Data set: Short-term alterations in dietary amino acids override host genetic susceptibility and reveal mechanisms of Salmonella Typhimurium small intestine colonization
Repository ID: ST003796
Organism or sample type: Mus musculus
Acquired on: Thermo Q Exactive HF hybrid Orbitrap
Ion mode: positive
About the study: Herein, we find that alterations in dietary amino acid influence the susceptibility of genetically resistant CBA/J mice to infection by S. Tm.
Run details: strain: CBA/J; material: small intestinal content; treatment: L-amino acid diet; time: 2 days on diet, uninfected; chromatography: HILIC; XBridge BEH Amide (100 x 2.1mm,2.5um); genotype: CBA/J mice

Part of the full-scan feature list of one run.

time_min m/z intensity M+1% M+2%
9.59 275.1430 3.3e5 - -
9.59 278.1234 3.2e6 12 -
9.59 294.1546 5.9e5 14 -
9.59 248.0877 3.8e5 7 -
9.59 260.0768 3.5e5 14 -
9.60 407.1489 9.9e5 - -
9.60 428.1275 7.6e5 - -
9.60 260.1129 5.4e5 12 -
9.60 317.1455 3.9e5 - -
9.60 274.1397 2.5e6 - -
9.60 262.1285 3.8e5 - -
9.61 444.1710 1.5e6 19 -
9.61 430.1554 1.1e6 - -
9.61 349.0089 6.7e5 13 -
9.61 351.1873 5.8e5 - -
9.61 260.0530 4.9e5 7 -
9.63 341.1566 9.6e5 - -
9.64 350.1920 6.8e5 - -
9.67 333.2132 3.0e5 - -
9.67 334.1242 3.1e5 - -
9.69 257.1243 5.2e5 13 -
9.69 130.0975 4.0e5 - -
9.69 527.1582 3.5e5 - -
9.70 156.0768 6.2e5 - -
9.71 118.0861 9.7e5 - -
9.71 218.1500 2.2e6 10 -
9.71 562.2829 5.3e5 34 -
9.72 130.0975 6.1e5 - -
9.72 342.1392 5.7e5 - -
9.73 276.1666 2.9e6 11 -
9.73 453.2075 3.1e5 22 -
9.73 134.0447 5.9e5 - -
9.74 336.1875 1.1e6 - -
9.74 284.1352 1.1e6 - -
9.74 689.2106 4.3e5 34 10
9.74 346.2083 3.9e5 15 -
9.74 522.2028 1.4e6 23 -
9.74 84.2924 3.5e5 - -
9.75 118.0862 8.8e5 - -
9.76 130.0975 1.0e6 - -
9.78 243.1087 7.0e5 - -
9.78 130.0975 1.2e6 - -
9.78 337.1809 5.3e5 - -
9.79 337.1587 9.9e5 - -
9.79 337.1555 4.8e5 - -
9.80 213.0981 4.9e5 - -
9.80 92.0372 3.6e5 - -
9.80 130.0975 1.3e6 - -
9.80 399.1442 8.1e5 - -
9.81 319.1609 1.0e6 - -
9.81 358.2081 6.7e5 17 -
9.83 684.2552 1.6e6 - -
9.83 337.1613 1.0e6 - -
9.84 685.2586 4.8e5 28 -
9.85 337.1592 1.3e6 - -
9.86 130.0975 2.1e6 - -
9.86 111.0551 6.9e5 - -
9.86 695.3178 3.1e5 - -
9.87 348.1875 7.3e5 - -
9.87 340.1112 4.8e5 - -
9.89 248.1604 2.4e6 11 -
9.89 149.9528 3.4e5 - -
9.89 473.1694 3.4e5 - -
9.89 130.0975 2.2e6 - -
9.89 337.1870 5.9e5 - -
9.90 388.2006 3.6e5 37 -
9.90 337.1455 3.1e5 - -
9.90 655.2971 5.1e5 - -
9.90 337.2005 4.9e5 - -
9.91 775.3936 3.8e5 44 -
9.91 238.1185 3.0e5 - -
9.92 337.2010 5.0e5 - -
9.92 472.1659 1.6e6 - -
9.92 304.1613 1.4e6 15 -
9.92 118.0861 1.0e6 - -
9.92 270.1195 7.4e5 - -
9.92 371.0408 4.4e5 16 -
9.92 190.9793 3.6e5 - -
9.93 130.0975 2.6e6 - -
9.93 300.1189 1.0e6 14 -
9.93 320.1336 4.8e5 - -
9.93 399.1870 3.9e5 - -
9.94 316.1140 4.2e5 12 -
9.94 654.2936 2.0e6 - -
9.94 337.1808 1.3e6 - -
9.95 319.1267 4.1e5 - -
9.95 204.1343 3.0e6 10 -
9.96 111.0552 9.6e5 - -
9.96 308.1815 3.8e5 - -
9.96 488.5810 2.8e5 - -
9.96 265.1757 1.4e6 - -
9.96 337.1869 7.0e5 16 -
9.96 309.1543 3.4e5 - -
9.97 337.1426 3.1e5 - -
9.97 310.1629 3.0e5 - -
9.98 535.2928 6.1e5 21 -
9.98 732.3676 3.2e5 43 -
9.99 130.0975 2.9e6 - -
9.99 337.1481 5.1e5 - -
9.99 535.7945 3.3e5 - -
